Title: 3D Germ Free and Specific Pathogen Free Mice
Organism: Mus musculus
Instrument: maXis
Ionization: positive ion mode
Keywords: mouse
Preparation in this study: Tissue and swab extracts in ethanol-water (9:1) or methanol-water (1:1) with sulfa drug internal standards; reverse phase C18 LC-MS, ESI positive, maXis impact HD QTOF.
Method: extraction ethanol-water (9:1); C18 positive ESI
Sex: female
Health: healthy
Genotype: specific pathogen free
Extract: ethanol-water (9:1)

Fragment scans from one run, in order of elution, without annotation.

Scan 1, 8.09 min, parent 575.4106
80.9578	20
117.9705	13
140.0714	13
143.0179	14
291.2317	18
387.2339	14
407.0471	18
412.8467	14
463.0316	14
575.4133	100

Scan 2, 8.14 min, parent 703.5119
184.0763	15
209.1156	7
261.1472	38
311.2482	7
331.2237	10
332.2306	10
349.2345	14
349.2652	17
377.2679	100
378.2683	16

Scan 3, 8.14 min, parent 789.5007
80.9569	22
184.0772	49
197.1171	20
377.2652	83
378.3510	21
389.1880	20
429.2178	19
431.9939	22
435.2236	100
664.4509	20

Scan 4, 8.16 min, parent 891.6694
184.0837	8
212.8373	6
373.2601	6
377.2640	8
377.3004	6
537.3924	100
537.4556	6
538.4007	26
539.3948	13
552.3851	6

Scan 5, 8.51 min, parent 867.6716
366.2012	3
372.2399	3
469.1512	4
535.2489	5
537.3952	100
537.4695	8
538.3969	46
538.7957	4
539.3926	13
540.3900	5

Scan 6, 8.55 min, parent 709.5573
184.0788	7
193.0969	6
255.9480	5
353.1873	5
353.2652	100
354.2687	28
355.2724	6
379.2826	51
380.2859	10
381.2906	14

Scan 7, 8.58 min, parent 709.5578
233.1262	16
353.2658	100
353.3410	20
354.2673	25
375.3105	13
379.2838	62
380.2801	16
467.1985	13
471.2633	15
591.4568	14

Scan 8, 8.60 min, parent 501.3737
153.1857	9
154.1047	10
190.1391	11
197.0308	10
252.7937	9
307.1635	12
350.2221	11
362.9673	9
485.3616	9
501.3748	100

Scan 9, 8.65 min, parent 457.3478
101.0639	7
104.0792	9
126.0376	10
138.1046	7
173.0280	8
313.2691	7
352.2843	7
357.2563	7
417.2119	7
457.3498	100

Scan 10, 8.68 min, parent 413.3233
140.0760	11
179.1896	12
192.1450	12
223.9998	13
246.1564	13
289.1523	12
315.3023	11
330.1458	12
369.2351	12
413.3207	100

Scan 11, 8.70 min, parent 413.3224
109.0586	16
109.1064	14
117.9767	13
142.9439	12
189.0151	13
209.2566	13
329.2359	15
399.4542	12
411.3327	14
413.3234	100

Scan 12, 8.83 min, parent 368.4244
95.0914	11
114.1419	11
123.1313	12
135.1192	12
189.1671	13
243.0786	10
269.1588	12
324.3237	51
325.3332	29
368.4237	100

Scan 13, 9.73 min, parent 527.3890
99.0914	13
133.0904	12
180.9928	13
223.1290	15
244.8607	13
282.9429	13
297.1089	17
387.2061	13
485.3479	12
527.3910	100

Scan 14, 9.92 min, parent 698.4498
87.0546	34
137.1205	17
185.1182	20
203.1302	27
229.1430	23
266.1539	18
287.1783	19
288.1864	18
487.0573	17
698.4459	100

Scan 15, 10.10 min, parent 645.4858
115.0802	14
333.1465	13
335.2105	12
387.1628	12
421.3019	12
473.3967	12
480.2287	12
550.0610	11
642.5394	17
645.4901	100

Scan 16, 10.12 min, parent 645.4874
266.1700	14
275.9351	14
297.0952	13
367.2933	15
385.1825	15
389.3250	16
421.2286	15
442.2630	15
537.4119	14
645.4880	100

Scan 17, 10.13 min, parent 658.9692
87.0557	15
134.9667	15
177.1244	19
178.1242	16
229.1441	17
328.7638	16
495.2616	19
551.3272	57
607.3887	100
607.4584	20

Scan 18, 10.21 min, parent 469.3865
107.9718	12
176.0743	10
241.0993	10
246.9243	10
298.1791	9
362.6796	10
363.2514	9
464.9325	11
467.3596	10
469.3844	100

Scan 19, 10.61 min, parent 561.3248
173.0853	16
182.0210	17
255.0007	14
503.2945	14
515.3182	18
559.3758	100
559.4396	23
559.5174	46
559.6878	15
561.3251	63

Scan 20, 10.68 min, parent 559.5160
95.0925	14
103.0840	13
107.9738	13
120.0084	13
135.0061	13
225.0423	13
285.8191	13
557.4378	16
557.4684	18
559.5116	100

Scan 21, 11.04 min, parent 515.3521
182.1659	17
195.1044	16
258.9712	15
275.8095	16
318.7833	16
331.0202	15
353.7591	17
414.2729	14
494.2826	14
515.3511	100

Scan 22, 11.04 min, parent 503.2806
179.0645	18
179.1283	19
183.0308	17
184.8883	18
399.2461	27
457.2796	42
501.3255	24
501.3704	22
501.4233	32
503.2805	100

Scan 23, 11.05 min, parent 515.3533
181.0979	19
256.2635	13
275.0802	13
279.1967	15
365.1323	12
401.2278	12
427.2590	12
469.3438	17
513.3331	22
515.3534	100

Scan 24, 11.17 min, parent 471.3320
104.0165	22
125.0623	20
165.1326	16
265.1403	17
341.2138	16
385.0740	18
427.3343	16
433.0114	16
469.3732	29
471.3257	100

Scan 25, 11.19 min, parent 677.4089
87.0559	16
119.0916	17
341.7026	17
386.3822	17
386.8747	16
424.8359	16
551.3264	16
585.4278	18
675.5403	20
677.4135	100

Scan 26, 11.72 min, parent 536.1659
149.0508	25
167.0608	25
225.0462	23
239.0978	45
281.0536	31
299.0645	100
300.0586	39
300.3094	23
318.7893	26
344.9764	38

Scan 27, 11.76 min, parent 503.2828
110.0615	12
194.0260	15
217.0836	15
245.0785	15
329.1570	11
337.1132	13
382.7599	11
457.2828	17
463.1467	13
503.2830	100

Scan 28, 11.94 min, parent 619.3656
158.9667	20
226.0639	12
227.9686	12
254.2880	20
276.9638	14
323.1591	12
337.9614	14
534.6017	12
616.5820	15
619.3724	100

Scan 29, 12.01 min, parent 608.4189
148.9813	22
216.9410	21
271.1917	21
346.1705	22
533.3016	22
586.9943	23
597.3945	29
605.3829	26
606.4069	24
608.4263	100

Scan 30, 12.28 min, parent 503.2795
80.9701	12
126.0374	12
158.9209	14
184.8887	12
208.9690	13
411.2719	17
456.0760	13
457.2766	17
487.2540	14
503.2797	100

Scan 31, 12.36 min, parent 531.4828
147.1428	21
150.9355	19
158.9682	26
159.9754	15
293.0764	17
395.2585	17
484.4028	16
485.2475	16
529.1360	24
531.4844	100

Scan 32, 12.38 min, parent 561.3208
143.0152	14
176.0713	22
181.9512	14
358.8542	18
373.0180	22
515.3192	26
559.3835	31
559.4708	17
559.5162	100
561.3257	76

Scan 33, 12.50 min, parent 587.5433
131.0512	13
158.9735	16
181.0834	11
213.0110	9
226.0119	12
313.1697	12
449.2961	13
516.3862	12
585.5452	12
587.5455	100

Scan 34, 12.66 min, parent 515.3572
158.9805	14
189.0203	14
256.2599	13
274.2812	20
275.2764	17
283.2623	27
284.2816	13
471.8028	13
513.4158	25
515.3527	100

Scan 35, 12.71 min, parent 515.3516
148.9871	15
217.0513	14
228.2338	24
242.2146	16
257.2699	14
283.3007	15
408.7849	14
513.4704	17
513.5025	15
515.3503	100

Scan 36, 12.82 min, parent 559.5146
90.9823	19
216.9195	19
216.9594	15
221.1410	14
226.9529	28
252.0858	13
271.0077	12
366.9391	17
557.1610	13
559.5167	100

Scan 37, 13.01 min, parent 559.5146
148.9862	15
185.0701	15
231.0281	15
259.1321	18
299.1382	14
312.2961	15
329.0893	15
337.0412	19
557.4943	14
559.5197	100

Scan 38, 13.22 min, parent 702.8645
158.9676	11
160.0358	6
190.0937	8
226.9523	100
252.8663	5
294.9418	14
362.9261	12
498.8922	8
526.1774	7
639.4905	7

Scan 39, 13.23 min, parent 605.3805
200.9560	41
203.2594	12
238.9499	13
264.8489	11
266.0245	14
268.8591	12
537.3950	100
538.2379	17
538.4019	76
539.3956	26

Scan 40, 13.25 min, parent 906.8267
90.9849	14
226.9552	100
280.8807	15
294.9368	14
336.9249	14
341.7794	14
362.9246	22
390.3107	13
430.9106	14
661.0740	15
